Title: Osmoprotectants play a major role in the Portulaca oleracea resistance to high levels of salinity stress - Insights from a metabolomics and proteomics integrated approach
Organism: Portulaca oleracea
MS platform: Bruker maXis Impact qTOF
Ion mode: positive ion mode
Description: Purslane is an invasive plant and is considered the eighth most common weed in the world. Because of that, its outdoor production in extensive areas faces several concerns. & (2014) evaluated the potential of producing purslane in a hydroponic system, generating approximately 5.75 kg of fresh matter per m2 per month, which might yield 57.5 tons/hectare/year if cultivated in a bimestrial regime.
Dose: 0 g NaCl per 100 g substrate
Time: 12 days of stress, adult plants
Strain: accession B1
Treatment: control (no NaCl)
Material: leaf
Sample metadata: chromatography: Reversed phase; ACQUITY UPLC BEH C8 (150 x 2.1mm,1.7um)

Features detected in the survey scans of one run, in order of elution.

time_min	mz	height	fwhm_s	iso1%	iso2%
2.52	833.588	8.7e2	6	-	-
2.52	792.870	1.9e3	6	-	-
2.52	1001.479	1.5e3	7	54	-
2.52	897.439	1.4e3	6	-	-
2.52	793.221	1.3e3	4	-	-
2.52	616.492	1.2e3	6	-	-
2.52	843.514	1.0e3	6	-	-
2.52	702.508	8.9e2	5	-	-
2.52	834.590	8.6e2	5	-	-
2.52	1513.060	8.6e2	3	113	-
2.52	322.916	8.2e2	3	-	-
2.53	427.358	1.5e3	8	-	-
2.53	896.436	1.2e3	7	-	-
2.53	798.171	1.1e3	4	-	-
2.53	359.316	9.9e2	10	-	-
2.53	745.558	8.8e2	4	-	-
2.53	487.368	8.3e2	6	-	-
2.53	1017.448	8.2e2	5	-	-
2.54	471.797	1.1e3	3	-	-
2.54	468.389	8.7e2	8	-	-
2.55	765.467	1.8e3	6	-	-
2.55	728.522	1.3e3	8	-	-
2.56	878.577	1.2e3	7	-	-
2.56	897.143	9.7e2	6	-	-
2.56	335.332	9.3e2	5	-	-
2.57	839.575	1.6e3	5	47	-
2.57	935.640	1.3e3	6	-	-
2.57	717.570	1.0e3	6	-	-
2.58	416.362	1.6e3	8	-	-
2.58	297.278	9.3e2	6	-	-
2.59	482.406	1.1e3	65	-	-
2.60	1006.579	1.1e3	3	-	-
2.60	1073.559	1.1e3	3	-	-
2.61	431.353	1.4e3	5	-	-
2.61	455.349	1.1e3	6	-	-
2.61	1005.575	9.6e2	4	-	-
2.61	354.285	9.5e2	6	-	-
2.61	758.551	9.1e2	11	-	-
2.62	955.185	8.6e2	4	-	-
2.63	453.337	1.1e3	5	-	-
2.64	769.500	1.2e3	6	-	-
2.64	925.662	1.1e3	5	-	-
2.64	553.432	9.7e2	9	-	-
2.64	297.243	9.0e2	19	-	-
2.65	614.391	1.7e3	9	-	-
2.65	810.578	1.1e3	10	81	-
2.66	485.304	1.9e3	24	-	-
2.67	607.392	1.9e3	7	50	-
2.67	591.419	1.5e3	8	-	-
2.67	755.541	1.4e3	7	-	-
2.67	980.580	9.5e2	7	-	-
2.67	397.270	8.5e2	3	-	-
2.67	758.885	1.1e3	35	-	-
2.67	470.333	1.0e3	22	-	-
2.67	353.266	1.0e3	9	-	-
2.67	526.432	8.0e2	11	-	-
2.68	593.461	9.0e2	6	-	-
2.68	325.201	8.6e2	5	-	-
2.69	979.576	1.7e3	7	-	-
2.69	838.554	9.8e2	5	-	-
2.70	581.461	1.5e3	7	-	-
2.70	476.365	1.4e3	5	-	-
2.70	984.206	9.0e2	6	-	-
2.70	615.390	8.3e2	6	-	-
2.71	396.371	2.1e3	5	-	-
2.71	592.456	1.8e3	9	-	-
2.72	760.488	1.9e3	6	64	-
2.72	854.577	1.4e3	7	64	-
2.72	789.494	1.4e3	6	-	-
2.72	441.298	1.2e3	20	-	-
2.72	782.471	1.0e3	7	-	-
2.72	695.463	9.3e2	7	-	-
2.72	359.318	8.2e2	3	-	-
2.72	837.549	1.7e3	6	-	-
2.72	773.518	1.6e3	6	59	-
2.72	432.280	8.8e2	2	-	-
2.72	783.470	8.6e2	7	-	-
2.72	571.439	8.2e2	6	-	-
2.73	781.059	9.4e2	21	-	-
2.73	371.228	9.4e2	37	-	-
2.74	340.357	1.6e3	7	-	-
2.74	673.480	8.7e2	6	-	-
2.74	903.458	8.4e2	4	-	-
2.75	767.483	2.0e3	6	65	-
2.75	623.032	1.2e3	20	-	-
2.75	431.242	8.8e2	12	-	-
2.76	938.512	1.9e3	8	63	-
2.76	870.526	1.4e3	9	81	-
2.76	505.855	1.4e3	31	-	-
2.76	388.254	1.3e3	10	-	-
2.77	345.135	9.0e2	19	-	-
2.77	684.203	8.2e2	4	-	-
2.77	406.330	9.5e2	7	-	-
2.77	810.080	8.0e2	8	-	-
2.78	522.599	1.6e3	8	-	-
2.78	1215.747	1.3e3	7	91	52
2.78	778.233	1.1e3	7	-	-
2.78	867.620	1.1e3	36	-	-
2.78	838.601	9.5e2	6	-	-
2.78	377.327	9.1e2	4	-	-
2.79	759.222	9.8e2	8	-	-
2.79	331.923	8.0e2	10	-	-
2.80	366.374	1.4e3	7	-	-
2.81	743.543	1.2e3	8	-	-
2.81	315.157	1.0e3	28	-	-
2.81	353.269	9.1e2	5	-	-
2.82	896.642	9.1e2	32	-	-
2.82	700.507	8.2e2	4	-	-
2.82	771.516	1.6e3	9	-	-
2.82	486.307	9.7e2	4	-	-
2.83	549.408	9.6e2	17	-	-
2.84	578.523	1.6e3	8	-	-
2.84	327.079	8.3e2	6	-	-
2.85	777.552	2.0e3	7	-	-
2.85	489.806	1.8e3	4	-	-
2.85	471.796	1.3e3	8	-	-
2.85	793.497	1.2e3	8	-	-
2.85	772.520	1.1e3	7	-	-
2.85	337.274	1.0e3	7	-	-
2.86	935.508	1.2e3	8	-	-
2.87	819.514	1.2e3	12	-	-
2.87	324.153	9.3e2	8	-	-
2.87	919.483	9.0e2	6	-	-
2.87	359.316	8.2e2	11	-	-
2.87	377.285	8.1e2	5	-	-
2.87	1576.081	1.4e3	3	115	75
2.87	951.602	1.1e3	8	-	-
2.87	308.194	1.0e3	7	-	-
2.87	681.495	9.0e2	6	-	-
2.88	730.539	1.3e3	12	56	-
2.88	946.647	1.1e3	8	-	-
2.88	597.486	9.6e2	6	-	-
2.89	299.259	1.0e3	3	-	-
2.89	925.664	9.8e2	7	-	-
2.89	335.258	9.4e2	6	-	-
2.89	297.242	8.0e2	25	-	-
2.90	983.704	8.0e2	9	-	-
2.91	1146.824	1.2e3	4	-	-
2.92	1192.848	1.3e3	7	-	-
2.92	345.134	8.0e2	4	-	-
2.92	735.403	1.9e3	5	-	-
2.92	809.578	1.0e3	13	-	-
2.92	758.552	9.4e2	3	-	-
2.92	640.456	8.6e2	7	-	-
2.93	989.708	1.8e3	4	45	-
2.93	1170.914	1.2e3	5	69	47
2.93	700.844	9.4e2	4	-	-
2.93	1061.793	9.3e2	7	-	-
2.95	1191.842	2.1e3	4	-	-
2.95	339.345	1.1e3	30	-	-
2.95	1193.847	1.1e3	4	-	-
2.95	719.380	1.1e3	7	-	-
2.96	618.408	1.8e3	6	-	-
2.96	393.296	1.1e3	34	-	-
2.96	736.408	9.6e2	6	-	-
2.96	1145.823	9.3e2	7	-	-
2.97	668.420	1.3e3	7	-	-
2.97	897.143	1.0e3	19	-	-
2.97	353.266	9.7e2	9	-	-
2.98	551.424	8.9e2	3	-	-
2.99	1016.761	1.3e3	7	-	-
3.01	324.152	9.1e2	8	-	-
3.01	327.079	8.8e2	12	-	-
3.02	859.645	1.3e3	8	65	-
3.02	1015.759	1.6e3	8	-	-
3.02	448.389	1.4e3	7	-	-
3.02	931.734	9.3e2	6	-	-
3.03	489.807	1.3e3	5	-	-
3.03	488.343	1.1e3	3	-	-
3.03	820.593	8.0e2	4	-	-
3.04	356.910	1.5e3	14	-	-
3.04	816.651	1.2e3	15	-	-
3.04	896.641	8.9e2	3	-	-
3.04	481.346	8.5e2	12	-	-
3.04	826.457	8.3e2	5	-	-
3.05	868.122	8.9e2	31	-	-
3.06	751.538	8.2e2	13	-	-
3.07	758.471	1.8e3	7	-	-
3.07	719.855	9.1e2	6	-	-
3.07	700.843	8.0e2	8	-	-
3.08	454.338	2.1e3	7	-	-
3.08	484.332	1.3e3	7	-	-
3.08	524.863	9.6e2	7	-	-
3.08	299.259	9.0e2	5	-	-
3.09	836.274	9.2e2	7	-	-
3.09	926.166	9.2e2	17	-	-
3.09	307.300	9.0e2	12	-	-
3.09	816.929	8.3e2	11	-	-
3.10	393.371	1.1e3	7	-	-
3.10	434.362	1.1e3	8	-	-
3.10	432.282	8.7e2	8	-	-
3.11	749.534	1.6e3	5	46	-
3.12	468.357	1.4e3	7	-	-
3.12	766.562	1.2e3	10	56	-
3.12	837.583	1.1e3	17	-	-
3.12	795.514	1.4e3	9	-	-
3.12	785.491	9.1e2	5	-	-
3.12	817.656	8.8e2	9	-	-
3.12	354.286	8.2e2	8	-	-
3.13	410.387	1.7e3	10	-	-
3.13	577.520	1.6e3	7	-	-
3.13	784.488	1.1e3	9	-	-
3.13	623.031	1.1e3	33	-	-
3.13	427.358	8.9e2	9	-	-
3.13	450.379	8.6e2	9	-	-
3.15	491.350	1.8e3	9	43	-
3.15	406.376	1.1e3	8	-	-
3.15	419.351	1.0e3	5	-	-
3.16	507.324	1.5e3	7	-	-
3.16	941.531	1.5e3	11	-	-
3.16	399.398	1.2e3	6	-	-
3.17	471.381	1.0e3	5	-	-
3.17	963.671	1.0e3	8	-	-
3.17	448.386	1.1e3	6	-	-
3.17	596.489	9.8e2	6	-	-
3.18	618.420	1.7e3	3	-	-
3.18	793.511	1.6e3	9	-	-
3.18	924.501	8.1e2	7	-	-
3.19	697.478	8.2e2	2	-	-
3.19	424.366	8.0e2	5	-	-
3.20	359.317	1.1e3	18	-	-
3.21	747.607	1.9e3	10	-	-
3.21	471.796	1.1e3	27	-	-
3.21	681.494	1.0e3	8	76	-
3.21	1033.605	9.9e2	8	-	-
3.21	745.556	9.1e2	8	-	-
3.21	822.529	8.2e2	5	-	-
3.22	786.582	1.3e3	11	-	-
3.22	322.916	8.6e2	4	-	-
3.22	430.912	8.5e2	6	-	-
3.22	810.081	8.0e2	10	-	-
3.22	982.595	1.7e3	7	63	-
3.23	821.530	1.5e3	9	-	-
3.23	821.589	1.5e3	15	-	-
3.23	591.499	1.4e3	6	-	-
3.23	436.278	9.5e2	14	-	-
3.23	351.363	8.9e2	5	-	-
3.24	806.558	1.8e3	9	-	-
3.24	744.554	1.7e3	13	-	-
3.25	826.584	1.1e3	7	-	-
3.25	868.122	1.0e3	11	-	-
3.25	297.878	8.3e2	3	-	-
3.26	489.807	1.4e3	10	-	-
3.26	913.659	8.9e2	7	-	-
3.26	444.415	1.3e3	9	-	-
3.26	748.612	1.3e3	16	-	-
3.27	425.399	1.8e3	9	46	-
3.27	838.597	1.4e3	26	-	-
3.27	700.842	8.3e2	16	-	-
3.28	433.333	9.4e2	3	-	-
3.28	800.654	8.8e2	13	-	-
3.29	822.590	1.1e3	15	-	-
3.29	983.705	8.0e2	10	-	-
3.30	867.621	1.2e3	29	-	-
3.31	931.576	1.4e3	8	71	-
3.31	300.896	1.1e3	18	-	-
3.31	313.274	9.8e2	4	-	-
3.31	568.429	9.5e2	5	-	-
3.31	869.538	8.7e2	5	-	-
3.31	797.245	8.7e2	4	-	-
3.34	719.542	1.2e3	10	-	-
3.34	752.040	8.0e2	16	-	-
3.36	295.300	9.6e2	15	-	-
3.36	788.588	1.0e3	7	-	-
3.36	925.662	9.0e2	14	-	-
3.36	808.584	8.3e2	5	-	-
3.37	579.535	9.0e2	7	-	-
3.38	340.259	8.6e2	5	-	-
3.38	1009.606	8.6e2	5	-	-
3.38	324.154	8.2e2	7	-	-
3.39	1042.247	8.4e2	6	-	-
3.39	816.927	8.0e2	10	-	-
3.40	424.897	1.0e3	33	-	-
3.41	310.913	1.6e3	56	-	-
3.41	751.541	1.5e3	18	-	-
3.41	291.269	8.0e2	7	-	-
3.41	315.157	1.2e3	24	-	-
3.41	297.878	9.3e2	7	-	-
3.41	836.610	8.5e2	4	-	-
3.43	958.594	1.4e3	7	-	-
3.43	344.228	1.2e3	58	-	-
3.43	468.390	9.9e2	47	-	-
3.43	371.228	9.5e2	13	-	-
3.44	938.668	1.6e3	8	-	-
3.44	768.573	1.2e3	11	-	-
3.44	549.406	9.1e2	30	-	-
3.44	681.495	8.7e2	8	-	-
3.44	772.577	8.6e2	8	-	-
3.45	550.629	1.5e3	11	47	-
3.45	739.203	1.0e3	4	-	-
3.46	957.593	1.4e3	7	-	-
3.46	431.241	1.0e3	29	-	-
3.46	738.576	8.5e2	6	-	-
3.47	443.411	1.3e3	9	-	-
3.47	470.370	1.1e3	7	-	-
3.48	431.179	2.1e3	7	45	-
3.48	304.896	1.4e3	15	-	-
3.48	372.319	1.0e3	17	-	-
3.48	778.234	9.0e2	21	-	-
3.48	858.458	8.5e2	4	-	-
3.48	452.395	8.3e2	6	-	-
3.49	760.487	1.8e3	7	72	-
3.49	485.341	1.5e3	21	-	-
3.49	479.386	9.8e2	8	-	-
3.49	371.100	8.7e2	4	-	-
3.49	432.357	8.5e2	6	-	-
3.50	828.475	8.4e2	7	-	-
3.51	439.352	1.8e3	7	-	-
3.51	896.462	1.0e3	4	-	-
3.51	781.059	1.0e3	7	-	-
3.51	351.362	1.1e3	7	-	-
3.52	631.514	1.6e3	7	-	-
3.53	758.886	1.3e3	7	-	-
3.53	613.484	8.5e2	7	-	-
3.54	421.383	8.8e2	3	-	-
3.54	722.515	8.7e2	3	-	-
3.55	762.585	1.5e3	8	-	-
3.55	797.527	1.4e3	14	-	-
3.56	849.543	1.9e3	8	-	-
3.56	439.392	1.2e3	6	-	-
3.56	1012.725	9.8e2	3	-	-
3.57	371.228	9.5e2	13	-	-
3.57	798.526	9.0e2	7	-	-
3.57	984.205	8.5e2	6	-	-
3.58	796.526	2.1e3	12	-	-
3.58	781.058	9.2e2	3	-	-
3.58	300.897	8.7e2	8	-	-
3.59	587.359	1.3e3	63	-	-
3.59	295.299	9.8e2	12	-	-
3.59	297.880	9.4e2	5	-	-
3.60	789.549	9.8e2	2	-	-
3.61	720.191	1.2e3	16	-	-
3.61	984.609	1.1e3	8	-	-
3.61	739.206	8.7e2	8	105	-
3.61	839.101	8.7e2	18	-	-
3.61	490.861	8.1e2	5	-	-
3.61	486.307	1.1e3	32	-	-
3.62	504.489	1.8e3	9	-	-
3.62	681.495	8.2e2	7	-	-
3.63	786.504	8.8e2	16	-	-
3.63	327.079	8.6e2	6	-	-
3.63	955.689	8.3e2	10	-	-
3.63	513.371	8.1e2	4	-	-
3.64	802.643	8.7e2	7	-	-
3.65	824.619	1.7e3	9	55	-
3.65	983.607	1.4e3	9	-	-
3.65	764.520	1.3e3	11	61	-
3.65	433.330	8.2e2	4	-	-
3.66	489.805	1.3e3	3	-	-
3.66	430.913	8.6e2	10	-	-
3.66	719.858	1.0e3	11	-	-
3.66	897.144	9.9e2	26	-	-
3.66	720.527	9.6e2	5	-	-
3.66	308.194	9.0e2	3	-	-
3.67	435.380	1.2e3	8	-	-
3.67	823.545	1.1e3	11	-	-
3.68	925.664	1.1e3	32	-	-
3.68	700.843	9.0e2	4	-	-
3.69	359.315	1.1e3	3	-	-
3.69	751.536	1.1e3	7	-	-
3.70	874.620	1.1e3	8	-	-
3.70	821.585	1.0e3	12	-	-
3.71	874.556	2.0e3	10	-	-
3.71	822.543	2.0e3	11	-	-
3.72	479.408	1.1e3	6	-	-
3.72	747.574	1.1e3	10	-	-
3.72	492.840	8.3e2	6	-	-
3.73	377.326	8.8e2	10	-	-
3.74	896.642	1.3e3	79	-	-
3.74	549.408	8.3e2	11	-	-
3.75	395.390	2.0e3	4	-	-
3.75	372.320	8.9e2	7	-	-
3.75	836.610	8.0e2	4	-	-
3.76	746.570	1.8e3	8	-	-
3.76	471.795	1.7e3	3	-	-
3.76	800.655	1.1e3	10	-	-
3.76	306.895	9.0e2	3	-	-
3.77	720.190	1.1e3	11	-	-
3.77	681.496	8.8e2	8	-	-
3.78	495.833	1.0e3	69	-	-
3.78	661.813	8.7e2	5	-	-
3.79	664.467	8.6e2	9	-	-
3.79	315.157	8.0e2	10	-	-
3.81	308.194	9.6e2	11	-	-
3.81	868.123	1.0e3	29	66	-
3.81	744.546	9.4e2	8	-	-
3.82	432.278	8.5e2	4	-	-
3.83	974.502	1.2e3	8	-	-
3.83	313.274	8.6e2	17	-	-
3.85	932.509	2.0e3	8	-	-
3.85	353.267	1.1e3	46	-	-
3.85	324.153	1.1e3	59	-	-
3.85	998.494	8.9e2	9	-	-
3.85	397.272	8.5e2	10	-	-
3.85	1223.002	8.2e2	5	-	-
3.86	951.510	1.2e3	7	-	-
3.86	619.530	9.6e2	6	-	-
3.86	953.521	9.6e2	3	-	-
3.86	722.515	9.3e2	15	-	-
3.86	997.492	8.5e2	8	-	-
